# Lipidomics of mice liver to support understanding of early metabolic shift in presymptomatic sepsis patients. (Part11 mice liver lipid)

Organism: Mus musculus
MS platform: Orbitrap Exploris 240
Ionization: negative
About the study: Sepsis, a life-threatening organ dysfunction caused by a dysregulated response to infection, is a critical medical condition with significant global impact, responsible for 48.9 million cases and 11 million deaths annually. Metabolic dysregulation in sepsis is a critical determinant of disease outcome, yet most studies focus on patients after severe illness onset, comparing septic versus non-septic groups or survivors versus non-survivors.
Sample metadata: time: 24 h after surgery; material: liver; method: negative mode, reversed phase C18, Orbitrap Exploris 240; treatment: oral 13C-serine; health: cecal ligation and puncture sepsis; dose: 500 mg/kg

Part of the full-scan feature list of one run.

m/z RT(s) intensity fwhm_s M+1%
313.078 853 4.2e5 4 24
678.604 853 3.9e5 4 44
1391.296 853 1.7e6 4 123
859.690 854 2.2e6 5 57
927.678 854 6.0e5 5 61
1389.314 854 3.9e5 5 117
757.505 856 4.4e5 4 47
685.543 856 4.2e5 4 39
762.582 862 3.8e5 5 -
692.619 862 2.7e7 3 60
682.591 862 1.0e7 5 64
709.610 862 6.0e6 5 63
705.597 862 3.0e6 5 58
1330.212 862 3.5e5 3 117
760.607 863 7.6e6 4 58
202.079 863 1.6e6 5 13
806.596 863 1.4e6 5 81
242.943 863 6.7e5 206 7
310.931 863 5.3e5 95 -
378.918 863 5.2e5 250 -
203.087 863 4.7e5 4 -
446.906 864 3.7e5 90 -
666.604 864 5.6e6 4 58
656.575 864 2.2e6 4 54
734.591 864 1.6e6 3 59
679.582 864 8.3e5 4 61
1412.334 867 3.7e5 4 115
1385.317 867 3.6e5 3 124
1395.347 868 1.2e6 3 130
1465.316 868 9.6e5 4 119
223.028 868 6.6e5 3 -
695.639 874 8.3e5 4 59
684.607 874 5.4e5 3 -
711.625 874 4.1e5 4 63
694.635 874 1.1e6 4 -
685.610 874 3.8e5 4 -
680.620 880 7.2e5 4 53
1469.366 881 6.7e5 3 139
223.028 881 4.6e5 4 -
694.635 894 2.3e6 4 53
